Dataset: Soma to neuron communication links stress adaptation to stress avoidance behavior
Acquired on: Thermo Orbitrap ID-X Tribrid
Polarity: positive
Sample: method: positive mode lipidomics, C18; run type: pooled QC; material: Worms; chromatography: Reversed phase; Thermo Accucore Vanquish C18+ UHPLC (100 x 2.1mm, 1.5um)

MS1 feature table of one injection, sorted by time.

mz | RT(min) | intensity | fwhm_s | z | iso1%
792.538 | 4.32 | 2.3e5 | 15 | 1 | 43
564.615 | 4.32 | 2.2e5 | 6 | - | -
1127.721 | 4.32 | 1.9e5 | 6 | 2 | 191
1212.795 | 4.32 | 1.5e5 | 8 | - | -
718.465 | 4.32 | 1.5e5 | 33 | - | -
815.563 | 4.32 | 1.5e5 | 18 | - | -
564.364 | 4.32 | 1.4e5 | 12 | - | -
398.399 | 4.35 | 3.5e5 | 11 | - | -
816.517 | 4.35 | 3.5e5 | 12 | 1 | 57
608.392 | 4.35 | 3.1e5 | 8 | - | -
340.394 | 4.35 | 2.7e5 | 8 | - | -
598.489 | 4.35 | 2.1e5 | 6 | - | -
664.455 | 4.35 | 1.5e5 | 9 | - | -
421.292 | 4.38 | 2.7e5 | 8 | - | -
654.332 | 4.38 | 2.7e5 | 8 | - | -
431.384 | 4.38 | 2.4e5 | 47 | - | -
287.185 | 4.38 | 1.5e5 | 8 | - | -
399.310 | 4.40 | 1.2e6 | 8 | 1 | 21
444.368 | 4.40 | 5.3e5 | 8 | - | -
510.392 | 4.40 | 3.3e5 | 8 | - | -
554.463 | 4.40 | 2.4e5 | 6 | - | -
1030.158 | 4.40 | 1.8e5 | 17 | 2 | 108
945.585 | 4.40 | 1.8e5 | 11 | 2 | 137
776.543 | 4.40 | 1.7e5 | 17 | - | -
753.489 | 4.40 | 1.5e5 | 15 | - | -
496.340 | 4.43 | 5.3e5 | 6 | - | -
786.528 | 4.43 | 2.7e5 | 43 | 1 | 52
468.405 | 4.43 | 1.7e5 | 6 | - | -
790.523 | 4.43 | 1.6e5 | 18 | - | -
355.227 | 4.45 | 3.9e5 | 6 | - | -
822.528 | 4.45 | 3.2e5 | 26 | 1 | 54
874.580 | 4.45 | 3.1e5 | 17 | 1 | 47
836.543 | 4.48 | 1.6e6 | 29 | 1 | 50
488.311 | 4.48 | 4.6e5 | 6 | - | -
860.543 | 4.50 | 1.1e6 | 23 | 1 | 54
766.501 | 4.50 | 5.0e5 | 11 | 1 | 48
884.564 | 4.50 | 4.3e5 | 58 | 1 | 50
646.407 | 4.50 | 3.5e5 | 6 | - | -
510.436 | 4.50 | 3.1e5 | 6 | - | -
547.364 | 4.50 | 1.8e5 | 23 | - | -
856.569 | 4.53 | 3.7e5 | 35 | 1 | 52
802.559 | 4.55 | 5.1e5 | 23 | 1 | 49
740.486 | 4.55 | 4.3e5 | 8 | 1 | 43
784.512 | 4.55 | 3.1e5 | 18 | 1 | 52
792.517 | 4.55 | 1.7e5 | 11 | - | -
886.579 | 4.55 | 1.4e5 | 55 | - | -
399.310 | 4.58 | 1.1e6 | 8 | 1 | 25
496.340 | 4.58 | 8.6e5 | 6 | 1 | 32
728.814 | 4.58 | 5.5e5 | 11 | 3 | 112
1092.718 | 4.58 | 5.0e5 | 12 | 2 | 131
490.327 | 4.58 | 4.4e5 | 6 | - | -
444.368 | 4.58 | 3.8e5 | 8 | - | -
810.527 | 4.58 | 3.8e5 | 52 | 1 | 42
466.410 | 4.58 | 2.8e5 | 6 | - | -
340.357 | 4.58 | 2.3e5 | 6 | - | -
546.863 | 4.58 | 2.0e5 | 12 | - | -
678.434 | 4.58 | 1.7e5 | 6 | - | -
1008.145 | 4.60 | 1.6e6 | 8 | 2 | 110
842.532 | 4.60 | 1.0e6 | 30 | 1 | 52
672.432 | 4.60 | 8.7e5 | 8 | 3 | 126
854.554 | 4.60 | 7.8e5 | 49 | - | -
818.554 | 4.60 | 7.7e5 | 14 | 1 | 51
676.933 | 4.60 | 4.6e5 | 8 | 1 | 49
547.113 | 4.60 | 3.8e5 | 11 | - | -
504.576 | 4.60 | 3.1e5 | 9 | 2 | 73
421.292 | 4.60 | 2.8e5 | 6 | - | -
1352.860 | 4.60 | 2.5e5 | 8 | - | -
504.827 | 4.60 | 2.5e5 | 9 | - | -
871.552 | 4.63 | 6.2e5 | 18 | - | -
774.528 | 4.63 | 3.3e5 | 43 | - | -
564.402 | 4.63 | 3.0e5 | 6 | - | -
742.502 | 4.63 | 2.2e5 | 20 | - | -
474.314 | 4.65 | 7.2e5 | 8 | 1 | 31
519.371 | 4.65 | 6.0e5 | 6 | - | -
561.418 | 4.65 | 2.7e5 | 8 | - | -
385.237 | 4.65 | 2.6e5 | 8 | - | -
532.366 | 4.65 | 2.1e5 | 8 | - | -
491.340 | 4.65 | 1.5e5 | 6 | - | -
902.394 | 4.68 | 1.1e6 | 8 | 1 | 67
812.544 | 4.68 | 5.8e5 | 32 | - | -
885.367 | 4.68 | 4.0e5 | 6 | - | -
628.194 | 4.68 | 3.1e5 | 12 | 1 | 48
930.425 | 4.68 | 2.9e5 | 6 | 1 | 65
760.512 | 4.70 | 1.7e5 | 50 | - | -
456.405 | 4.73 | 2.3e5 | 9 | - | -
775.531 | 4.73 | 1.6e5 | 38 | - | -
815.173 | 4.76 | 1.8e5 | 21 | 3 | 87
818.533 | 4.78 | 1.0e6 | 14 | 1 | 51
457.287 | 4.78 | 2.8e5 | 6 | - | -
673.435 | 4.78 | 2.6e5 | 6 | - | -
846.876 | 4.78 | 1.9e5 | 6 | 3 | 106
386.254 | 4.78 | 1.7e5 | 166 | - | -
756.517 | 4.78 | 1.6e5 | 27 | - | -
635.410 | 4.78 | 1.6e5 | 8 | - | -
798.528 | 4.81 | 1.1e6 | 12 | 1 | 46
616.050 | 4.81 | 9.0e5 | 6 | 3 | 92
800.544 | 4.81 | 8.4e5 | 40 | 1 | 55
780.517 | 4.81 | 6.8e5 | 11 | 1 | 49
298.310 | 4.81 | 5.8e5 | 8 | - | -
840.516 | 4.81 | 4.1e5 | 15 | 1 | 52
783.537 | 4.81 | 1.6e5 | 12 | - | -
506.296 | 4.81 | 1.6e5 | 161 | - | -
758.456 | 4.81 | 1.5e5 | 17 | 3 | 110
816.575 | 4.83 | 5.3e5 | 24 | 1 | 59
676.933 | 4.83 | 5.1e5 | 8 | 2 | 71
376.233 | 4.83 | 5.0e5 | 313 | - | -
708.953 | 4.83 | 4.4e5 | 6 | 2 | 86
1352.860 | 4.83 | 3.6e5 | 8 | 1 | 72
813.547 | 4.83 | 2.7e5 | 47 | - | -
1137.182 | 4.83 | 2.3e5 | 6 | 2 | 129
1172.248 | 4.83 | 1.5e5 | 18 | 2 | 96
422.238 | 4.83 | 1.5e5 | 164 | - | -
439.230 | 4.83 | 1.5e5 | 20 | - | -
380.228 | 4.86 | 4.9e5 | 158 | - | -
436.254 | 4.86 | 3.7e5 | 316 | - | -
449.337 | 4.86 | 3.3e5 | 14 | 1 | 41
385.183 | 4.86 | 3.1e5 | 17 | - | -
397.183 | 4.86 | 2.6e5 | 14 | - | -
388.233 | 4.86 | 2.5e5 | 196 | - | -
438.270 | 4.86 | 2.3e5 | 144 | - | -
762.528 | 4.86 | 2.3e5 | 12 | 1 | 48
820.511 | 4.86 | 2.3e5 | 11 | - | -
345.152 | 4.86 | 2.1e5 | 12 | - | -
381.188 | 4.86 | 2.1e5 | 15 | - | -
443.225 | 4.86 | 2.1e5 | 17 | - | -
455.225 | 4.86 | 2.0e5 | 18 | - | -
494.296 | 4.86 | 2.0e5 | 192 | - | -
394.243 | 4.86 | 1.9e5 | 172 | - | -
297.131 | 4.86 | 1.8e5 | 12 | - | -
803.542 | 4.86 | 1.7e5 | 24 | 1 | 53
328.321 | 4.86 | 1.6e5 | 6 | - | -
471.220 | 4.86 | 1.5e5 | 12 | - | -
369.152 | 4.86 | 1.5e5 | 14 | - | -
383.204 | 4.86 | 1.5e5 | 18 | - | -
781.835 | 4.86 | 1.5e5 | 14 | - | -
832.570 | 4.88 | 8.7e5 | 14 | 1 | 53
1183.713 | 4.88 | 7.8e5 | 8 | 1 | 72
592.359 | 4.88 | 5.6e5 | 9 | 2 | 103
329.157 | 4.88 | 3.3e5 | 18 | - | -
341.157 | 4.88 | 3.2e5 | 14 | - | -
295.115 | 4.88 | 3.1e5 | 14 | - | -
339.141 | 4.88 | 2.9e5 | 15 | - | -
357.152 | 4.88 | 2.5e5 | 12 | - | -
441.209 | 4.88 | 2.5e5 | 12 | - | -
415.194 | 4.88 | 2.3e5 | 12 | - | -
353.157 | 4.88 | 2.1e5 | 18 | - | -
283.115 | 4.88 | 2.1e5 | 14 | - | -
355.173 | 4.88 | 1.9e5 | 15 | - | -
411.199 | 4.88 | 1.8e5 | 17 | - | -
367.173 | 4.88 | 1.8e5 | 73 | - | -
459.220 | 4.88 | 1.8e5 | 18 | - | -
368.228 | 4.88 | 1.7e5 | 40 | - | -
403.194 | 4.88 | 1.7e5 | 12 | - | -
419.189 | 4.88 | 1.7e5 | 14 | - | -
369.188 | 4.88 | 1.7e5 | 43 | - | -
466.264 | 4.88 | 1.7e5 | 172 | - | -
499.251 | 4.88 | 1.5e5 | 18 | - | -
387.199 | 4.88 | 1.5e5 | 17 | - | -
474.269 | 4.88 | 1.4e5 | 146 | - | -
521.291 | 4.91 | 8.3e5 | 8 | 1 | 35
455.334 | 4.91 | 2.9e5 | 8 | - | -
434.238 | 4.91 | 2.3e5 | 318 | - | -
327.141 | 4.91 | 1.9e5 | 111 | - | -
411.289 | 4.91 | 1.8e5 | 6 | - | -
425.214 | 4.91 | 1.8e5 | 33 | - | -
860.565 | 4.91 | 1.7e5 | 27 | - | -
1171.747 | 4.91 | 1.6e5 | 12 | - | -
379.318 | 4.93 | 1.6e6 | 8 | 1 | 22
279.305 | 4.93 | 1.0e6 | 8 | - | -
402.394 | 4.93 | 9.1e5 | 8 | - | -
357.336 | 4.93 | 8.2e5 | 8 | - | -
339.326 | 4.93 | 5.0e5 | 8 | - | -
297.315 | 4.93 | 4.5e5 | 6 | - | -
413.305 | 4.93 | 3.2e5 | 6 | - | -
552.402 | 4.93 | 3.1e5 | 8 | - | -
1087.173 | 4.93 | 1.7e5 | 9 | 2 | 98
417.290 | 4.93 | 1.5e5 | 11 | - | -
295.299 | 4.96 | 8.8e5 | 8 | 1 | 17
355.321 | 4.96 | 3.4e5 | 6 | - | -
400.378 | 4.96 | 3.1e5 | 8 | - | -
862.559 | 4.98 | 7.8e5 | 26 | 1 | 52
284.295 | 4.98 | 7.2e5 | 9 | 1 | 24
360.232 | 4.98 | 6.2e5 | 6 | - | -
395.388 | 4.98 | 2.4e5 | 52 | 1 | 28
887.582 | 4.98 | 1.4e5 | 24 | - | -
366.373 | 5.01 | 1.9e5 | 6 | - | -
480.345 | 5.03 | 5.0e5 | 8 | - | -
412.415 | 5.03 | 3.7e5 | 8 | - | -
789.547 | 5.03 | 1.8e5 | 29 | - | -
529.344 | 5.06 | 2.4e5 | 8 | - | -
458.326 | 5.06 | 2.3e5 | 8 | - | -
790.523 | 5.06 | 2.2e5 | 14 | - | -
770.533 | 5.08 | 1.8e5 | 38 | - | -
399.325 | 5.08 | 1.7e5 | 6 | - | -
510.355 | 5.11 | 1.5e6 | 8 | 1 | 32
814.559 | 5.14 | 1.4e6 | 21 | 1 | 49
482.360 | 5.14 | 4.6e5 | 6 | - | -
788.543 | 5.14 | 3.6e5 | 33 | - | -
845.552 | 5.14 | 3.2e5 | 35 | - | -
824.543 | 5.16 | 1.4e6 | 9 | 1 | 58
806.533 | 5.16 | 6.9e5 | 9 | 1 | 48
776.543 | 5.16 | 5.1e5 | 17 | 1 | 52
768.517 | 5.16 | 1.5e5 | 47 | - | -
716.400 | 5.19 | 8.2e5 | 9 | 1 | 63
744.432 | 5.19 | 7.6e5 | 9 | 1 | 59
757.427 | 5.19 | 3.5e5 | 9 | 1 | 39
823.207 | 5.19 | 2.9e5 | 15 | 3 | 156
617.908 | 5.19 | 2.6e5 | 14 | - | -
617.657 | 5.19 | 1.9e5 | 15 | 2 | 110
482.431 | 5.19 | 1.6e5 | 6 | - | -
721.356 | 5.19 | 1.5e5 | 11 | - | -
355.284 | 5.21 | 1.0e6 | 8 | 1 | 21
767.159 | 5.21 | 7.6e5 | 11 | 3 | 78
1149.734 | 5.21 | 5.5e5 | 9 | 2 | 139
844.548 | 5.21 | 5.0e5 | 40 | - | -
432.332 | 5.21 | 3.8e5 | 61 | - | -
400.342 | 5.21 | 3.4e5 | 9 | - | -
377.266 | 5.21 | 3.4e5 | 6 | - | -
575.621 | 5.21 | 3.1e5 | 12 | - | -
575.370 | 5.21 | 2.6e5 | 9 | 2 | 107
868.569 | 5.21 | 2.6e5 | 61 | 1 | 47
1234.307 | 5.21 | 1.7e5 | 15 | 2 | 188
408.259 | 5.24 | 4.8e5 | 134 | - | -
512.394 | 5.24 | 4.4e5 | 8 | - | -
406.280 | 5.26 | 2.1e5 | 153 | - | -
311.146 | 5.26 | 1.7e5 | 156 | - | -
470.420 | 5.26 | 1.7e5 | 6 | - | -
866.554 | 5.29 | 2.6e5 | 9 | - | -
772.491 | 5.29 | 2.5e5 | 20 | 1 | 48
540.498 | 5.31 | 1.6e6 | 6 | 1 | 37
368.425 | 5.31 | 9.0e5 | 12 | 1 | 26
758.532 | 5.31 | 2.6e5 | 33 | 1 | 44
864.574 | 5.31 | 2.4e5 | 50 | - | -
748.490 | 5.31 | 1.9e5 | 15 | - | -
412.378 | 5.34 | 1.0e6 | 6 | 1 | 24
359.315 | 5.36 | 2.4e5 | 8 | - | -
824.522 | 5.36 | 2.3e5 | 6 | - | -
782.533 | 5.39 | 3.4e5 | 36 | - | -
819.024 | 5.39 | 2.8e5 | 9 | 2 | 79
766.824 | 5.41 | 5.1e5 | 8 | - | -
1151.239 | 5.41 | 3.2e5 | 6 | - | -
460.698 | 5.41 | 1.8e5 | 5 | - | -
575.370 | 5.41 | 1.6e5 | 6 | - | -
767.493 | 5.44 | 4.2e5 | 8 | - | -
794.532 | 5.44 | 3.0e5 | 14 | 1 | 58
827.562 | 5.44 | 2.5e5 | 11 | - | -
460.290 | 5.44 | 2.0e5 | 149 | - | -
746.496 | 5.44 | 1.8e5 | 21 | - | -
279.159 | 5.46 | 1.5e6 | 62 | 1 | 18
379.282 | 5.46 | 9.8e5 | 6 | 1 | 18
478.389 | 5.46 | 8.8e5 | 52 | 1 | 32
1065.160 | 5.46 | 7.6e5 | 8 | 2 | 112
402.358 | 5.46 | 5.6e5 | 9 | 1 | 25
588.447 | 5.46 | 5.4e5 | 8 | 1 | 37
710.443 | 5.46 | 5.4e5 | 8 | 3 | 116
593.402 | 5.46 | 3.1e5 | 6 | - | -
492.404 | 5.46 | 2.3e5 | 46 | - | -
616.478 | 5.46 | 2.0e5 | 8 | - | -
450.357 | 5.46 | 1.9e5 | 56 | - | -
830.590 | 5.46 | 1.8e5 | 17 | 1 | 55
464.373 | 5.46 | 1.7e5 | 52 | - | -
261.148 | 5.46 | 1.6e5 | 61 | - | -
430.243 | 5.46 | 1.6e5 | 119 | - | -
533.334 | 5.46 | 1.5e5 | 6 | - | -
796.548 | 5.49 | 4.3e5 | 44 | 1 | 50
383.331 | 5.49 | 2.5e5 | 14 | 1 | 42
376.269 | 5.49 | 1.6e5 | 160 | - | -
786.507 | 5.51 | 5.4e5 | 9 | 1 | 45
772.512 | 5.51 | 2.9e5 | 11 | 1 | 49
846.586 | 5.51 | 2.3e5 | 24 | 1 | 51
756.502 | 5.54 | 2.2e5 | 6 | - | -
832.512 | 5.59 | 4.3e5 | 6 | - | -
787.568 | 5.59 | 1.7e5 | 11 | - | -
414.358 | 5.59 | 1.7e5 | 12 | - | -
393.297 | 5.62 | 1.1e6 | 8 | 1 | 26
259.190 | 5.62 | 6.8e5 | 8 | 1 | 13
642.464 | 5.62 | 5.3e5 | 8 | 1 | 43
798.528 | 5.62 | 5.2e5 | 14 | 1 | 57
388.342 | 5.62 | 3.4e5 | 9 | - | -
458.420 | 5.62 | 3.2e5 | 8 | - | -
702.213 | 5.62 | 2.6e5 | 11 | 1 | 70
846.564 | 5.62 | 2.4e5 | 46 | - | -
318.227 | 5.62 | 1.6e5 | 134 | - | -
818.523 | 5.64 | 3.8e5 | 9 | 2 | 90
837.546 | 5.64 | 3.1e5 | 12 | - | -
370.331 | 5.64 | 2.2e5 | 6 | - | -
416.264 | 5.64 | 1.8e5 | 119 | - | -
304.212 | 5.64 | 1.6e5 | 164 | - | -
850.540 | 5.67 | 1.6e5 | 6 | 2 | 101
770.497 | 5.67 | 1.5e5 | 8 | - | -
733.949 | 5.69 | 5.1e5 | 9 | 2 | 78
350.217 | 5.69 | 4.5e5 | 158 | - | -
478.301 | 5.69 | 2.4e5 | 153 | - | -
1466.891 | 5.69 | 1.7e5 | 11 | 1 | 103
736.491 | 5.69 | 1.6e5 | 12 | - | -
392.264 | 5.72 | 3.3e5 | 152 | - | -
796.512 | 5.72 | 3.1e5 | 17 | 1 | 52
348.238 | 5.72 | 2.7e5 | 138 | - | -
490.301 | 5.72 | 1.9e5 | 146 | - | -
784.549 | 5.74 | 7.3e5 | 11 | 1 | 50
524.371 | 5.74 | 6.4e5 | 8 | - | -
406.243 | 5.74 | 5.3e5 | 193 | - | -
796.489 | 5.74 | 2.1e5 | 14 | - | -
415.357 | 5.74 | 2.1e5 | 8 | - | -
824.579 | 5.74 | 2.1e5 | 14 | - | -
460.415 | 5.74 | 1.6e5 | 6 | - | -
780.517 | 5.77 | 3.4e5 | 11 | 1 | 47
778.501 | 5.77 | 2.2e5 | 9 | - | -
840.575 | 5.79 | 7.8e5 | 14 | 1 | 55
679.562 | 5.79 | 5.2e5 | 8 | - | -
338.342 | 5.79 | 4.9e5 | 9 | 1 | 27
448.290 | 5.79 | 3.9e5 | 140 | - | -
418.280 | 5.79 | 2.3e5 | 164 | - | -
818.533 | 5.79 | 2.0e5 | 8 | - | -
330.191 | 5.79 | 1.8e5 | 172 | - | -
294.191 | 5.79 | 1.7e5 | 152 | - | -
344.243 | 5.79 | 1.6e5 | 164 | - | -
366.248 | 5.79 | 1.5e5 | 64 | - | -
826.559 | 5.82 | 5.5e5 | 12 | 1 | 43
808.548 | 5.82 | 4.8e5 | 14 | 1 | 54
482.296 | 5.82 | 1.6e5 | 119 | - | -
402.285 | 5.82 | 1.6e5 | 167 | - | -
473.318 | 5.84 | 1.1e6 | 9 | 1 | 31
518.376 | 5.84 | 6.3e5 | 8 | 1 | 28
824.522 | 5.84 | 5.6e5 | 11 | 1 | 54
560.423 | 5.84 | 5.3e5 | 8 | 1 | 35
306.191 | 5.84 | 3.3e5 | 160 | - | -
760.512 | 5.84 | 2.3e5 | 11 | 1 | 54
574.439 | 5.84 | 2.1e5 | 8 | - | -
378.248 | 5.84 | 2.0e5 | 143 | - | -
490.345 | 5.84 | 2.0e5 | 6 | - | -
531.371 | 5.84 | 1.6e5 | 8 | - | -
495.300 | 5.84 | 1.6e5 | 8 | - | -
816.481 | 5.87 | 5.7e5 | 6 | 1 | 46
364.233 | 5.87 | 5.2e5 | 158 | - | -
426.430 | 5.87 | 3.2e5 | 6 | - | -
434.275 | 5.87 | 2.8e5 | 164 | - | -
870.549 | 5.87 | 2.5e5 | 8 | 1 | 45
450.306 | 5.87 | 1.9e5 | 134 | - | -
724.491 | 5.89 | 6.3e5 | 9 | 1 | 52
804.575 | 5.89 | 3.9e5 | 18 | 1 | 46
790.559 | 5.89 | 2.6e5 | 23 | 1 | 56
462.306 | 5.89 | 2.6e5 | 155 | - | -
917.934 | 5.92 | 3.3e5 | 9 | - | -
430.425 | 5.92 | 2.8e5 | 8 | - | -
484.436 | 5.92 | 2.4e5 | 11 | - | -
918.268 | 5.92 | 2.2e5 | 18 | - | -
688.703 | 5.92 | 1.7e5 | 12 | - | -
688.452 | 5.92 | 1.6e5 | 15 | 2 | 123
1292.326 | 5.95 | 2.8e5 | 9 | - | -
834.504 | 5.97 | 5.1e5 | 9 | 1 | 65
861.217 | 5.97 | 3.2e5 | 8 | 3 | 142
862.557 | 5.97 | 2.9e5 | 14 | - | -
646.416 | 5.97 | 2.8e5 | 8 | - | -
646.667 | 5.97 | 2.5e5 | 9 | - | -
646.165 | 5.97 | 1.9e5 | 11 | - | -
489.313 | 5.97 | 1.9e5 | 6 | - | -
372.238 | 5.97 | 1.6e5 | 156 | - | -
772.491 | 6.00 | 1.7e6 | 6 | 1 | 44
777.446 | 6.00 | 2.5e5 | 6 | - | -
576.418 | 6.00 | 1.5e5 | 9 | - | -
828.575 | 6.02 | 4.0e5 | 21 | 1 | 58
804.469 | 6.02 | 3.6e5 | 6 | 1 | 48
788.580 | 6.02 | 2.4e5 | 9 | 1 | 48
801.581 | 6.02 | 1.8e5 | 15 | - | -
410.399 | 6.05 | 8.4e5 | 6 | 1 | 25
476.329 | 6.05 | 5.9e5 | 8 | 1 | 29
504.360 | 6.05 | 4.8e5 | 8 | 1 | 29
858.575 | 6.07 | 5.9e5 | 9 | 1 | 67
459.302 | 6.07 | 3.8e5 | 9 | - | -
712.491 | 6.07 | 3.1e5 | 9 | 1 | 53
546.407 | 6.07 | 2.9e5 | 8 | 1 | 35
784.513 | 6.10 | 2.4e5 | 9 | - | -
772.548 | 6.10 | 1.9e5 | 26 | 1 | 54
776.543 | 6.10 | 1.6e5 | 8 | - | -
786.529 | 6.10 | 1.4e5 | 15 | - | -
824.543 | 6.12 | 7.9e5 | 9 | 1 | 49
326.342 | 6.12 | 3.3e5 | 8 | - | -
798.564 | 6.15 | 9.7e5 | 12 | 1 | 56
766.501 | 6.15 | 1.8e5 | 9 | - | -
334.222 | 6.17 | 3.8e5 | 158 | - | -
760.548 | 6.17 | 2.9e5 | 11 | 1 | 62
826.595 | 6.17 | 1.8e5 | 12 | - | -
328.212 | 6.17 | 1.4e5 | 140 | - | -
750.506 | 6.20 | 1.7e6 | 14 | 1 | 55
861.552 | 6.20 | 5.4e5 | 9 | - | -
861.886 | 6.20 | 4.0e5 | 8 | - | -
862.220 | 6.20 | 2.3e5 | 6 | - | -
662.475 | 6.20 | 1.9e5 | 6 | - | -
822.564 | 6.22 | 9.2e5 | 12 | 1 | 52
420.259 | 6.22 | 5.0e5 | 163 | - | -
1291.323 | 6.22 | 3.2e5 | 6 | 2 | 149
464.285 | 6.22 | 3.1e5 | 143 | - | -
804.835 | 6.22 | 2.5e5 | 11 | 3 | 181
344.207 | 6.22 | 2.3e5 | 164 | - | -
462.270 | 6.22 | 2.2e5 | 260 | - | -
454.264 | 6.22 | 2.0e5 | 158 | - | -
787.567 | 6.22 | 1.9e5 | 32 | - | -
383.168 | 6.22 | 1.8e5 | 20 | - | -
604.129 | 6.22 | 1.7e5 | 11 | - | -
